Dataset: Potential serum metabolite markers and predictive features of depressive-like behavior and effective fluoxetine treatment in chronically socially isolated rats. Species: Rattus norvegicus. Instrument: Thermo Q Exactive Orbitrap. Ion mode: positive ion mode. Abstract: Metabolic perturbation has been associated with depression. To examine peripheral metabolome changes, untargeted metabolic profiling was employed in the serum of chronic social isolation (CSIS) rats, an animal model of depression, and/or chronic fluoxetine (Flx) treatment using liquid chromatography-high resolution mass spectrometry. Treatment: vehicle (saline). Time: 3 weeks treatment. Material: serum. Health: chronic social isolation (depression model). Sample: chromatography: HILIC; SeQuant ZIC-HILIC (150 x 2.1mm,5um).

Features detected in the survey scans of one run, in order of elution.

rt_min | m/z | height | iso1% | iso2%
1.27 | 151.0863 | 3.0e5 | - | -
1.27 | 111.0551 | 2.3e5 | - | -
1.27 | 158.0962 | 1.6e5 | - | -
1.33 | 253.0996 | 2.4e5 | - | -
1.33 | 155.0700 | 1.6e5 | - | -
1.33 | 155.1176 | 5.6e4 | - | -
1.38 | 141.0696 | 1.5e6 | - | -
1.38 | 128.0618 | 1.0e6 | - | -
1.38 | 238.0624 | 9.1e5 | 12 | -
1.38 | 165.0276 | 7.2e5 | - | -
1.38 | 195.0567 | 7.1e5 | 15 | -
1.38 | 241.0761 | 7.0e5 | - | -
1.38 | 268.1534 | 6.9e5 | - | -
1.38 | 181.0410 | 6.4e5 | 9 | 24
1.38 | 168.0804 | 5.9e5 | - | -
1.38 | 115.0541 | 5.6e5 | - | -
1.38 | 60.0186 | 5.0e5 | - | -
1.38 | 169.0644 | 4.3e5 | - | -
1.38 | 170.0722 | 3.9e5 | - | -
1.38 | 193.0412 | 3.6e5 | - | -
1.38 | 242.0620 | 3.4e5 | - | -
1.38 | 138.9943 | 3.3e5 | - | -
1.38 | 166.0859 | 3.3e5 | - | -
1.38 | 182.0960 | 3.2e5 | - | -
1.38 | 162.0227 | 3.1e5 | - | -
1.38 | 137.0142 | 2.9e5 | - | -
1.38 | 243.0728 | 2.7e5 | - | -
1.38 | 149.0149 | 2.0e5 | - | -
1.38 | 60.5178 | 1.8e5 | - | -
1.38 | 608.2968 | 1.7e5 | - | -
1.38 | 200.1276 | 1.7e5 | - | -
1.38 | 202.1434 | 1.6e5 | - | -
1.38 | 214.1433 | 1.6e5 | - | -
1.38 | 254.1743 | 1.5e5 | - | -
1.38 | 270.1688 | 1.4e5 | - | -
1.38 | 296.1849 | 1.3e5 | - | -
1.38 | 195.0382 | 1.2e5 | - | -
1.38 | 146.0722 | 1.2e5 | - | -
1.38 | 101.0375 | 8.3e4 | - | -
1.38 | 157.0644 | 7.4e4 | - | -
1.44 | 140.1068 | 7.0e5 | - | -
1.44 | 184.0966 | 7.0e5 | - | -
1.44 | 239.1389 | 5.7e5 | - | -
1.44 | 212.1489 | 5.3e5 | - | -
1.44 | 130.0649 | 4.0e5 | - | -
1.44 | 563.2640 | 3.6e5 | - | -
1.44 | 134.0962 | 2.6e5 | - | -
1.44 | 162.0911 | 1.0e5 | - | -
1.44 | 102.0547 | 3.4e4 | - | -
1.50 | 226.1432 | 1.3e6 | - | -
1.50 | 297.1437 | 1.1e6 | - | -
1.50 | 146.9800 | 6.9e5 | - | -
1.50 | 196.0964 | 4.3e5 | - | -
1.50 | 161.0706 | 1.4e5 | - | -
1.50 | 237.1229 | 1.1e5 | - | -
1.50 | 145.9851 | 6.8e4 | - | -
1.55 | 281.0581 | 1.9e6 | - | -
1.55 | 201.1018 | 1.3e6 | 13 | -
1.55 | 344.2268 | 1.3e6 | - | -
1.55 | 60.0445 | 1.1e6 | - | -
1.55 | 186.1121 | 9.7e5 | - | -
1.55 | 158.0808 | 8.7e5 | - | -
1.55 | 285.0747 | 8.3e5 | - | -
1.55 | 89.0707 | 6.9e5 | - | -
1.55 | 120.0442 | 6.2e5 | - | -
1.55 | 212.1276 | 5.2e5 | - | -
1.55 | 119.0602 | 5.1e5 | - | -
1.55 | 146.0808 | 5.0e5 | - | -
1.55 | 172.0964 | 4.7e5 | - | -
1.55 | 202.0858 | 4.0e5 | - | -
1.55 | 155.0811 | 3.5e5 | - | -
1.55 | 152.0703 | 2.7e5 | - | -
1.55 | 206.1170 | 2.6e5 | - | -
1.55 | 198.1121 | 2.3e5 | - | -
1.55 | 160.0965 | 2.3e5 | - | -
1.55 | 125.0707 | 2.2e5 | - | -
1.55 | 136.0754 | 2.2e5 | - | -
1.55 | 144.1016 | 2.2e5 | - | -
1.55 | 101.0708 | 2.2e5 | - | -
1.55 | 255.1120 | 2.0e5 | - | -
1.55 | 77.0379 | 1.9e5 | - | -
1.55 | 181.0967 | 1.9e5 | - | -
1.55 | 142.0860 | 1.9e5 | - | -
1.55 | 211.1072 | 1.8e5 | - | -
1.55 | 137.0707 | 1.5e5 | - | -
1.55 | 216.1226 | 1.5e5 | - | -
1.55 | 191.0810 | 1.4e5 | - | -
1.55 | 140.0703 | 1.4e5 | - | -
1.55 | 367.2100 | 1.3e5 | - | -
1.55 | 80.0494 | 1.2e5 | - | -
1.55 | 244.1174 | 1.2e5 | - | -
1.55 | 227.1386 | 1.2e5 | - | -
1.55 | 156.1016 | 1.2e5 | - | -
1.55 | 132.0804 | 1.2e5 | - | -
1.55 | 141.1019 | 1.1e5 | - | -
1.55 | 214.1069 | 1.0e5 | - | -
1.55 | 228.1226 | 9.6e4 | - | -
1.55 | 144.0652 | 9.6e4 | - | -
1.55 | 167.0811 | 9.6e4 | - | -
1.55 | 357.2051 | 8.9e4 | - | -
1.55 | 190.1070 | 8.6e4 | - | -
1.55 | 182.0808 | 8.2e4 | - | -
1.55 | 83.0512 | 7.3e4 | - | -
1.55 | 121.0645 | 5.5e4 | - | -
1.55 | 82.0416 | 4.4e4 | - | -
1.60 | 111.0551 | 1.8e6 | - | -
1.60 | 251.0841 | 1.4e6 | - | -
1.60 | 219.1123 | 1.1e6 | - | -
1.60 | 208.1327 | 1.0e6 | 15 | -
1.60 | 115.0500 | 8.6e5 | - | -
1.60 | 164.0702 | 7.4e5 | - | -
1.60 | 132.0652 | 7.3e5 | - | -
1.60 | 160.0753 | 6.3e5 | - | -
1.60 | 118.0860 | 5.6e5 | - | -
1.60 | 169.0968 | 5.4e5 | - | -
1.60 | 245.0913 | 5.1e5 | - | -
1.60 | 213.1229 | 4.8e5 | - | -
1.60 | 141.0656 | 3.6e5 | - | -
1.60 | 225.1228 | 3.3e5 | - | -
1.60 | 170.0808 | 2.2e5 | - | -
1.60 | 110.0598 | 2.2e5 | - | -
1.60 | 112.0755 | 2.0e5 | - | -
1.60 | 128.0703 | 1.9e5 | - | -
1.60 | 188.0702 | 1.8e5 | - | -
1.60 | 148.0753 | 9.6e4 | - | -
1.60 | 76.0392 | 7.8e4 | - | -
1.65 | 388.2530 | 1.3e6 | - | -
1.65 | 79.0211 | 5.4e5 | - | -
1.65 | 104.0704 | 4.9e5 | - | -
1.65 | 128.1067 | 3.9e5 | - | -
1.65 | 61.0398 | 3.8e5 | - | -
1.65 | 177.1018 | 3.4e5 | - | -
1.65 | 151.0862 | 2.1e5 | - | -
1.65 | 189.0940 | 1.8e5 | - | -
1.65 | 100.0391 | 4.5e4 | - | -
1.71 | 601.2633 | 1.5e5 | - | -
1.76 | 432.2790 | 1.1e6 | - | -
1.76 | 96.0441 | 5.1e5 | - | -
1.76 | 149.1070 | 4.0e5 | - | -
1.76 | 184.0964 | 3.4e5 | - | -
1.76 | 299.1377 | 1.9e5 | - | -
1.76 | 101.0365 | 8.6e4 | - | -
1.76 | 147.0913 | 6.3e4 | - | -
1.81 | 114.0911 | 4.3e5 | - | -
1.81 | 178.0891 | 3.2e5 | - | -
1.81 | 110.0198 | 1.4e5 | - | -
1.81 | 125.0100 | 1.4e5 | - | -
1.81 | 278.2106 | 1.1e5 | - | -
1.81 | 168.0651 | 1.1e5 | - | -
1.81 | 116.0568 | 6.3e4 | - | -
1.87 | 476.3055 | 6.3e5 | - | -
1.87 | 207.0449 | 4.8e5 | - | -
1.87 | 205.1330 | 4.6e5 | - | -
1.87 | 269.0946 | 1.6e5 | - | -
1.87 | 83.0672 | 1.3e5 | - | -
1.87 | 83.0534 | 9.7e4 | - | -
1.92 | 475.3339 | 7.9e5 | 31 | -
1.92 | 130.0649 | 6.9e5 | - | -
1.92 | 224.1077 | 2.0e5 | - | -
1.92 | 199.1071 | 1.7e5 | - | -
1.98 | 162.0546 | 1.4e6 | - | -
1.98 | 468.1698 | 7.0e5 | - | -
1.98 | 83.0681 | 1.2e5 | - | -
2.03 | 126.0911 | 1.5e6 | - | -
2.03 | 224.0685 | 1.4e6 | - | -
2.03 | 408.2035 | 1.3e6 | - | -
2.03 | 115.0539 | 1.0e6 | 13 | -
2.03 | 221.1098 | 7.6e5 | - | -
2.03 | 166.0490 | 6.1e5 | - | -
2.03 | 60.0445 | 5.4e5 | - | -
2.03 | 410.2004 | 5.0e5 | - | -
2.03 | 226.0652 | 4.5e5 | - | -
2.03 | 64.0158 | 4.4e5 | - | -
2.03 | 652.4753 | 4.4e5 | - | -
2.03 | 125.0101 | 4.1e5 | - | -
2.03 | 225.0747 | 4.0e5 | - | -
2.03 | 125.1071 | 3.8e5 | - | -
2.03 | 72.1626 | 3.7e5 | - | -
2.03 | 166.0341 | 3.6e5 | - | -
2.03 | 144.0566 | 1.9e5 | - | -
2.03 | 77.0376 | 1.3e5 | - | -
2.03 | 138.0097 | 1.3e5 | - | -
2.03 | 170.0961 | 1.2e5 | - | -
2.03 | 256.0988 | 9.7e4 | - | -
2.03 | 542.8228 | 9.5e4 | - | -
2.03 | 132.0553 | 9.2e4 | - | -
2.03 | 83.0514 | 9.1e4 | - | -
2.03 | 81.0459 | 8.5e4 | - | -
2.03 | 106.0649 | 8.2e4 | - | -
2.03 | 65.0375 | 7.1e4 | - | -
2.03 | 91.0532 | 6.7e4 | - | -
2.08 | 128.0618 | 1.7e6 | 11 | -
2.08 | 141.0099 | 1.2e6 | 8 | 27
2.08 | 153.0695 | 1.2e6 | 13 | -
2.08 | 140.0259 | 1.0e6 | - | -
2.08 | 138.9942 | 1.0e6 | 7 | 35
2.08 | 248.0831 | 9.6e5 | 17 | 34
2.08 | 129.0696 | 8.8e5 | 10 | -
2.08 | 143.0852 | 5.9e5 | 16 | -
2.08 | 168.0804 | 5.4e5 | - | -
